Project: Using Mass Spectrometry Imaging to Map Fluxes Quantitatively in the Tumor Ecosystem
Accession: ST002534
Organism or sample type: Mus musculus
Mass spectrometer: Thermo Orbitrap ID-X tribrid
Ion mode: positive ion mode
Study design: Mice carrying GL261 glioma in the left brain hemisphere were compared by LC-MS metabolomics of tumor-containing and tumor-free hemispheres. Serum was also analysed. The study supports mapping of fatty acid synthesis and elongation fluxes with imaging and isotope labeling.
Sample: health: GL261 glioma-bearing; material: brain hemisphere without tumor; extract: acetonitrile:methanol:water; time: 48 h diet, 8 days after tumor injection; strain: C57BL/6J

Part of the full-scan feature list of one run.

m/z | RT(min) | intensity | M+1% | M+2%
138.030 | 4.11 | 1.2e4 | - | -
212.092 | 4.14 | 7.6e4 | - | -
539.175 | 4.14 | 6.5e4 | - | -
272.098 | 4.14 | 6.4e4 | - | -
296.087 | 4.14 | 5.8e4 | - | -
546.199 | 4.14 | 4.6e4 | - | -
549.209 | 4.14 | 2.9e4 | - | -
277.115 | 4.14 | 2.5e4 | - | -
327.141 | 4.14 | 2.4e4 | - | -
307.044 | 4.14 | 2.1e4 | - | -
116.071 | 4.14 | 1.4e4 | - | -
270.086 | 4.14 | 1.3e4 | - | -
103.075 | 4.14 | 1.3e4 | - | -
229.272 | 4.14 | 1.2e4 | - | -
480.175 | 4.14 | 1.0e4 | - | -
137.056 | 4.14 | 9.6e3 | - | -
186.112 | 4.14 | 9.4e3 | - | -
273.101 | 4.17 | 7.3e4 | - | -
541.182 | 4.17 | 6.8e4 | - | -
545.195 | 4.17 | 6.8e4 | - | -
540.179 | 4.17 | 6.2e4 | - | -
110.035 | 4.17 | 5.9e4 | - | -
119.035 | 4.17 | 5.8e4 | - | -
548.206 | 4.17 | 4.9e4 | - | -
142.063 | 4.17 | 4.4e4 | - | -
167.092 | 4.17 | 3.8e4 | - | -
559.151 | 4.17 | 3.2e4 | - | -
564.167 | 4.17 | 3.2e4 | - | -
165.086 | 4.17 | 3.0e4 | - | -
565.171 | 4.17 | 1.9e4 | - | -
162.076 | 4.17 | 1.7e4 | - | -
788.616 | 4.17 | 1.5e4 | - | -
569.184 | 4.17 | 1.3e4 | - | -
94.040 | 4.17 | 1.2e4 | - | -
134.063 | 4.17 | 1.0e4 | - | -
130.159 | 4.20 | 2.1e4 | - | -
135.067 | 4.20 | 1.9e4 | - | -
164.083 | 4.20 | 1.9e4 | - | -
294.080 | 4.20 | 1.7e4 | - | -
274.100 | 4.20 | 1.5e4 | - | -
114.066 | 4.23 | 5.4e4 | - | -
338.050 | 4.23 | 3.1e4 | - | -
80.049 | 4.23 | 2.9e4 | - | -
297.090 | 4.23 | 1.8e4 | - | -
172.116 | 4.23 | 1.4e4 | - | -
782.569 | 4.23 | 9.3e3 | - | -
133.060 | 4.23 | 8.4e3 | - | -
400.182 | 4.23 | 6.4e3 | - | -
127.073 | 4.26 | 3.6e4 | - | -
713.067 | 4.26 | 2.0e4 | - | -
162.076 | 4.26 | 1.0e4 | - | -
226.180 | 4.26 | 8.9e3 | - | -
89.060 | 4.26 | 8.0e3 | - | -
118.065 | 4.26 | 6.3e3 | - | -
273.121 | 4.29 | 5.8e4 | - | -
138.054 | 4.29 | 5.5e4 | - | -
158.154 | 4.29 | 1.2e4 | - | -
735.573 | 4.29 | 9.6e3 | - | -
91.054 | 4.29 | 9.0e3 | - | -
304.279 | 4.29 | 8.4e3 | - | -
107.060 | 4.29 | 7.0e3 | - | -
190.107 | 4.32 | 5.0e4 | - | -
138.091 | 4.32 | 2.3e4 | - | -
173.092 | 4.32 | 2.0e4 | - | -
179.048 | 4.32 | 1.5e4 | - | -
121.966 | 4.32 | 1.5e4 | - | -
164.092 | 4.32 | 1.2e4 | - | -
69.070 | 4.32 | 9.9e3 | - | -
195.123 | 4.32 | 9.3e3 | - | -
90.055 | 4.32 | 7.8e3 | - | -
125.107 | 4.32 | 6.1e3 | - | -
127.087 | 4.32 | 4.0e3 | - | -
228.269 | 4.35 | 6.0e4 | - | -
79.041 | 4.35 | 4.4e4 | - | -
105.045 | 4.35 | 4.4e4 | - | -
80.049 | 4.35 | 3.6e4 | - | -
89.060 | 4.35 | 9.0e3 | - | -
651.567 | 4.35 | 7.2e3 | - | -
131.118 | 4.35 | 6.7e3 | - | -
96.044 | 4.35 | 6.5e3 | - | -
99.055 | 4.35 | 5.7e3 | - | -
691.598 | 4.35 | 4.6e3 | - | -
249.153 | 4.38 | 2.4e4 | - | -
252.158 | 4.38 | 1.8e4 | - | -
91.054 | 4.38 | 8.1e3 | - | -
83.060 | 4.38 | 7.9e3 | - | -
251.155 | 4.38 | 7.4e3 | - | -
550.628 | 4.38 | 7.1e3 | - | -
176.971 | 4.38 | 7.1e3 | - | -
227.114 | 4.38 | 6.4e3 | - | -
206.154 | 4.38 | 5.8e3 | - | -
220.081 | 4.38 | 5.6e3 | - | -
183.043 | 4.38 | 5.2e3 | - | -
193.133 | 4.38 | 4.8e3 | - | -
282.083 | 4.38 | 4.4e3 | - | -
365.207 | 4.38 | 4.4e3 | - | -
117.032 | 4.38 | 4.3e3 | - | -
272.295 | 4.38 | 4.3e3 | - | -
415.211 | 4.38 | 4.1e3 | - | -
154.123 | 4.38 | 4.0e3 | - | -
290.269 | 4.38 | 3.8e3 | - | -
176.075 | 4.38 | 3.7e3 | - | -
239.149 | 4.38 | 3.1e3 | - | -
131.162 | 4.38 | 3.0e3 | - | -
248.149 | 4.41 | 7.6e4 | - | -
251.159 | 4.41 | 5.4e4 | - | -
102.055 | 4.41 | 1.7e4 | - | -
90.091 | 4.41 | 1.5e4 | - | -
123.964 | 4.41 | 1.5e4 | - | -
176.128 | 4.41 | 1.3e4 | - | -
212.104 | 4.41 | 1.0e4 | - | -
123.080 | 4.41 | 7.4e3 | - | -
126.066 | 4.41 | 6.4e3 | - | -
810.600 | 4.41 | 6.2e3 | - | -
94.065 | 4.41 | 4.4e3 | - | -
456.882 | 4.41 | 3.5e3 | - | -
138.091 | 4.45 | 2.2e4 | - | -
151.058 | 4.45 | 1.1e4 | - | -
213.123 | 4.45 | 7.9e3 | - | -
87.026 | 4.45 | 6.5e3 | - | -
119.016 | 4.45 | 6.0e3 | - | -
193.143 | 4.45 | 5.9e3 | - | -
211.980 | 4.45 | 5.3e3 | - | -
102.055 | 4.48 | 2.9e4 | - | -
130.159 | 4.48 | 1.7e4 | - | -
290.248 | 4.48 | 1.7e4 | 28 | -
133.063 | 4.48 | 1.0e4 | - | -
617.180 | 4.48 | 8.8e3 | - | -
765.227 | 4.48 | 6.6e3 | - | -
144.065 | 4.48 | 5.8e3 | - | -
151.056 | 4.48 | 5.7e3 | - | -
261.144 | 4.48 | 4.9e3 | - | -
252.109 | 4.48 | 4.8e3 | - | -
87.044 | 4.48 | 4.6e3 | - | -
391.960 | 4.48 | 4.2e3 | - | -
361.146 | 4.48 | 4.2e3 | - | -
382.877 | 4.48 | 4.2e3 | - | -
400.244 | 4.48 | 3.9e3 | - | -
188.070 | 4.51 | 3.7e4 | - | -
104.052 | 4.51 | 3.5e4 | - | -
93.040 | 4.51 | 2.8e4 | - | -
224.113 | 4.51 | 2.6e4 | - | -
132.056 | 4.51 | 1.6e4 | - | -
86.060 | 4.51 | 1.1e4 | - | -
118.064 | 4.51 | 1.1e4 | - | -
154.072 | 4.51 | 1.0e4 | - | -
158.154 | 4.51 | 8.0e3 | - | -
836.543 | 4.51 | 7.2e3 | - | -
186.076 | 4.51 | 6.5e3 | - | -
132.077 | 4.51 | 6.2e3 | - | -
222.097 | 4.51 | 6.0e3 | - | -
214.253 | 4.51 | 4.5e3 | - | -
166.086 | 4.54 | 2.0e4 | - | -
204.087 | 4.54 | 1.6e4 | - | -
114.091 | 4.54 | 1.6e4 | - | -
189.072 | 4.54 | 1.3e4 | - | -
95.060 | 4.54 | 1.1e4 | - | -
93.045 | 4.54 | 1.1e4 | - | -
212.113 | 4.54 | 6.8e3 | - | -
115.050 | 4.54 | 5.0e3 | - | -
145.078 | 4.54 | 4.6e3 | - | -
103.131 | 4.54 | 4.5e3 | - | -
146.081 | 4.54 | 3.6e3 | - | -
243.134 | 4.54 | 3.5e3 | - | -
150.091 | 4.54 | 3.2e3 | - | -
169.086 | 4.54 | 3.2e3 | - | -
146.060 | 4.57 | 1.9e4 | - | -
144.080 | 4.57 | 7.9e3 | - | -
666.586 | 4.57 | 7.7e3 | - | -
258.094 | 4.57 | 4.7e3 | - | -
259.097 | 4.57 | 4.3e3 | - | -
210.107 | 4.57 | 3.5e3 | - | -
212.092 | 4.60 | 6.9e4 | - | -
127.073 | 4.60 | 6.7e4 | - | -
123.964 | 4.60 | 1.7e4 | - | -
248.106 | 4.60 | 1.1e4 | - | -
203.103 | 4.60 | 1.1e4 | - | -
547.915 | 4.60 | 6.5e3 | - | -
87.044 | 4.60 | 6.3e3 | - | -
257.090 | 4.60 | 4.6e3 | - | -
129.102 | 4.60 | 4.6e3 | - | -
470.937 | 4.60 | 4.3e3 | - | -
97.065 | 4.60 | 3.4e3 | - | -
101.060 | 4.60 | 3.3e3 | - | -
130.966 | 4.60 | 3.2e3 | - | -
247.129 | 4.60 | 3.1e3 | - | -
230.124 | 4.60 | 2.8e3 | - | -
495.205 | 4.64 | 4.6e4 | - | -
115.060 | 4.64 | 4.6e4 | - | -
252.120 | 4.64 | 4.1e4 | - | -
496.209 | 4.64 | 3.9e4 | 15 | -
253.123 | 4.64 | 3.5e4 | - | -
493.199 | 4.64 | 2.8e4 | - | -
250.113 | 4.64 | 2.5e4 | - | -
492.195 | 4.64 | 2.3e4 | - | -
159.092 | 4.64 | 2.2e4 | - | -
249.109 | 4.64 | 1.9e4 | - | -
247.167 | 4.64 | 1.8e4 | - | -
132.081 | 4.64 | 1.7e4 | - | -
170.060 | 4.64 | 1.7e4 | - | -
455.181 | 4.64 | 1.6e4 | - | -
491.192 | 4.64 | 1.5e4 | - | -
490.189 | 4.64 | 1.2e4 | - | -
106.053 | 4.64 | 1.2e4 | - | -
229.155 | 4.64 | 1.0e4 | - | -
94.040 | 4.64 | 9.2e3 | - | -
320.295 | 4.64 | 9.0e3 | - | -
131.118 | 4.64 | 8.7e3 | - | -
203.139 | 4.64 | 8.4e3 | - | -
274.101 | 4.64 | 6.6e3 | - | -
170.117 | 4.64 | 6.6e3 | - | -
160.076 | 4.64 | 6.4e3 | - | -
502.229 | 4.64 | 5.6e3 | - | -
164.092 | 4.64 | 4.5e3 | - | -
282.048 | 4.64 | 4.4e3 | - | -
272.094 | 4.64 | 3.6e3 | - | -
100.039 | 4.64 | 3.4e3 | - | -
111.080 | 4.64 | 3.0e3 | - | -
152.082 | 4.64 | 2.4e3 | - | -
107.070 | 4.64 | 2.1e3 | - | -
266.075 | 4.67 | 5.7e4 | 13 | -
144.980 | 4.67 | 4.2e4 | - | -
251.116 | 4.67 | 3.3e4 | - | -
494.202 | 4.67 | 2.9e4 | - | -
138.091 | 4.67 | 2.3e4 | - | -
95.024 | 4.67 | 2.2e4 | - | -
245.161 | 4.67 | 1.6e4 | - | -
113.048 | 4.67 | 1.0e4 | - | -
273.098 | 4.67 | 6.9e3 | - | -
117.057 | 4.67 | 6.3e3 | - | -
74.096 | 4.67 | 6.2e3 | - | -
111.055 | 4.67 | 6.0e3 | - | -
500.222 | 4.67 | 5.1e3 | - | -
194.103 | 4.67 | 4.0e3 | - | -
94.052 | 4.67 | 2.8e3 | - | -
146.060 | 4.70 | 6.9e4 | - | -
118.065 | 4.70 | 6.3e4 | - | -
144.081 | 4.70 | 3.9e4 | - | -
116.063 | 4.70 | 3.2e4 | - | -
203.086 | 4.70 | 1.6e4 | - | -
247.103 | 4.70 | 1.0e4 | - | -
91.054 | 4.70 | 8.3e3 | - | -
123.080 | 4.70 | 8.1e3 | - | -
246.164 | 4.70 | 5.6e3 | - | -
275.105 | 4.70 | 5.5e3 | - | -
115.054 | 4.70 | 5.4e3 | - | -
108.068 | 4.70 | 4.6e3 | - | -
180.102 | 4.70 | 3.3e3 | - | -
135.067 | 4.70 | 3.2e3 | - | -
116.143 | 4.73 | 2.0e4 | - | -
103.956 | 4.73 | 1.3e4 | - | -
90.091 | 4.73 | 1.0e4 | - | -
383.150 | 4.73 | 9.9e3 | 36 | -
153.041 | 4.73 | 6.9e3 | - | -
382.146 | 4.73 | 6.5e3 | - | -
378.133 | 4.73 | 6.2e3 | - | -
194.117 | 4.73 | 5.9e3 | - | -
105.954 | 4.73 | 5.1e3 | - | -
132.065 | 4.73 | 5.1e3 | - | -
149.023 | 4.73 | 4.8e3 | - | -
191.111 | 4.73 | 4.8e3 | - | -
373.950 | 4.73 | 3.1e3 | - | -
202.228 | 4.73 | 2.9e3 | - | -
236.149 | 4.73 | 2.7e3 | - | -
155.070 | 4.73 | 2.4e3 | - | -
136.076 | 4.73 | 2.4e3 | - | -
102.128 | 4.76 | 7.5e4 | - | -
123.964 | 4.76 | 2.3e4 | - | -
132.056 | 4.76 | 1.2e4 | - | -
95.060 | 4.76 | 1.0e4 | - | -
103.075 | 4.76 | 9.3e3 | - | -
168.078 | 4.76 | 8.9e3 | - | -
88.076 | 4.76 | 7.2e3 | - | -
90.021 | 4.76 | 5.1e3 | - | -
84.044 | 4.76 | 4.2e3 | - | -
147.080 | 4.76 | 2.3e3 | - | -
137.046 | 4.79 | 7.0e4 | 14 | -
114.066 | 4.79 | 5.9e4 | - | -
136.062 | 4.79 | 5.3e4 | 12 | -
166.072 | 4.79 | 3.7e4 | - | -
152.057 | 4.79 | 3.5e4 | 13 | -
273.121 | 4.79 | 3.3e4 | - | -
457.112 | 4.79 | 3.0e4 | - | -
244.079 | 4.79 | 1.6e4 | - | -
469.938 | 4.79 | 1.5e4 | - | -
178.107 | 4.79 | 1.4e4 | - | -
148.097 | 4.79 | 1.4e4 | - | -
86.060 | 4.79 | 1.3e4 | - | -
123.080 | 4.79 | 1.1e4 | - | -
80.045 | 4.79 | 1.0e4 | - | -
158.154 | 4.79 | 9.6e3 | - | -
86.096 | 4.79 | 8.1e3 | - | -
120.066 | 4.79 | 7.3e3 | - | -
199.180 | 4.79 | 7.0e3 | - | -
138.055 | 4.79 | 6.7e3 | - | -
84.080 | 4.79 | 5.8e3 | - | -
423.183 | 4.79 | 5.8e3 | - | -
113.071 | 4.79 | 5.7e3 | - | -
218.102 | 4.79 | 5.5e3 | - | -
189.087 | 4.79 | 5.2e3 | - | -
290.160 | 4.79 | 5.1e3 | - | -
189.123 | 4.79 | 5.1e3 | - | -
236.938 | 4.79 | 5.0e3 | - | -
116.037 | 4.79 | 4.8e3 | - | -
134.081 | 4.79 | 4.7e3 | - | -
332.186 | 4.79 | 4.5e3 | - | -
261.121 | 4.79 | 4.4e3 | - | -
168.065 | 4.79 | 4.4e3 | - | -
451.927 | 4.79 | 4.4e3 | - | -
142.086 | 4.79 | 3.8e3 | - | -
130.050 | 4.79 | 3.6e3 | - | -
128.082 | 4.79 | 3.4e3 | - | -
113.035 | 4.79 | 3.4e3 | - | -
77.013 | 4.79 | 3.3e3 | - | -
148.060 | 4.79 | 3.3e3 | - | -
200.128 | 4.79 | 3.1e3 | - | -
164.007 | 4.79 | 3.0e3 | - | -
460.854 | 4.79 | 2.7e3 | - | -
468.941 | 4.79 | 2.7e3 | - | -
458.188 | 4.79 | 2.5e3 | - | -
217.107 | 4.79 | 2.3e3 | - | -
277.128 | 4.79 | 2.2e3 | - | -
80.049 | 4.83 | 4.1e4 | - | -
171.110 | 4.83 | 2.2e4 | - | -
116.070 | 4.83 | 1.4e4 | - | -
145.134 | 4.83 | 1.3e4 | - | -
133.063 | 4.83 | 1.2e4 | - | -
93.045 | 4.83 | 1.0e4 | - | -
89.060 | 4.83 | 9.5e3 | - | -
83.060 | 4.83 | 9.1e3 | - | -
213.073 | 4.83 | 7.7e3 | - | -
131.118 | 4.83 | 6.2e3 | - | -
250.051 | 4.83 | 6.1e3 | - | -
155.081 | 4.83 | 5.4e3 | - | -
234.073 | 4.83 | 4.8e3 | - | -
235.080 | 4.83 | 4.4e3 | - | -
313.108 | 4.83 | 4.0e3 | - | -
115.086 | 4.83 | 3.6e3 | - | -
263.094 | 4.83 | 2.6e3 | - | -
313.175 | 4.83 | 2.4e3 | - | -
312.104 | 4.83 | 2.2e3 | - | -
748.527 | 4.83 | 1.9e3 | - | -
72.080 | 4.86 | 7.5e4 | - | -
168.079 | 4.86 | 2.2e4 | - | -
138.091 | 4.86 | 2.1e4 | - | -
116.143 | 4.86 | 1.9e4 | - | -
88.112 | 4.86 | 1.7e4 | - | -
130.085 | 4.86 | 1.5e4 | - | -
167.076 | 4.86 | 9.6e3 | - | -
217.155 | 4.86 | 5.6e3 | - | -
243.109 | 4.86 | 4.8e3 | - | -
366.132 | 4.86 | 4.6e3 | - | -
126.091 | 4.86 | 4.2e3 | - | -
124.087 | 4.86 | 4.0e3 | - | -
276.066 | 4.86 | 3.8e3 | - | -
360.155 | 4.86 | 3.7e3 | - | -
365.207 | 4.86 | 3.5e3 | - | -
102.055 | 4.86 | 3.5e3 | - | -
226.107 | 4.86 | 3.0e3 | - | -
124.076 | 4.86 | 2.8e3 | - | -
276.195 | 4.86 | 2.8e3 | - | -
141.066 | 4.86 | 1.9e3 | - | -
119.090 | 4.89 | 6.6e4 | 6 | 20
104.037 | 4.89 | 3.8e4 | - | -
194.085 | 4.89 | 3.4e4 | 13 | -
205.146 | 4.89 | 3.3e4 | - | -
84.081 | 4.89 | 2.3e4 | - | -
103.956 | 4.89 | 1.4e4 | - | -
371.157 | 4.89 | 9.9e3 | - | -
119.089 | 4.89 | 8.7e3 | - | -
103.075 | 4.89 | 8.6e3 | - | -
74.096 | 4.89 | 7.2e3 | - | -
87.044 | 4.89 | 6.8e3 | - | -
196.063 | 4.89 | 6.6e3 | - | -
126.055 | 4.89 | 6.5e3 | - | -
370.154 | 4.89 | 6.2e3 | - | -
356.218 | 4.89 | 6.1e3 | - | -
169.082 | 4.89 | 5.9e3 | - | -
240.142 | 4.89 | 5.2e3 | - | -
551.981 | 4.89 | 5.2e3 | - | -
534.860 | 4.89 | 4.8e3 | - | -
196.097 | 4.89 | 4.4e3 | - | -
474.002 | 4.89 | 4.4e3 | - | -
394.207 | 4.89 | 4.2e3 | - | -
329.174 | 4.89 | 3.5e3 | - | -
132.077 | 4.89 | 3.3e3 | - | -
400.244 | 4.89 | 3.1e3 | - | -
494.005 | 4.89 | 3.0e3 | - | -
172.097 | 4.89 | 2.7e3 | - | -
203.139 | 4.92 | 2.6e4 | 25 | -
92.035 | 4.92 | 1.8e4 | - | -
111.055 | 4.92 | 6.1e3 | - | -
147.984 | 4.92 | 6.0e3 | - | -
369.150 | 4.92 | 3.8e3 | - | -
198.123 | 4.92 | 3.6e3 | - | -
192.123 | 4.92 | 3.4e3 | - | -
198.148 | 4.92 | 3.1e3 | - | -
733.256 | 4.92 | 2.4e3 | - | -
137.071 | 4.92 | 2.2e3 | - | -
105.070 | 4.92 | 2.1e3 | - | -
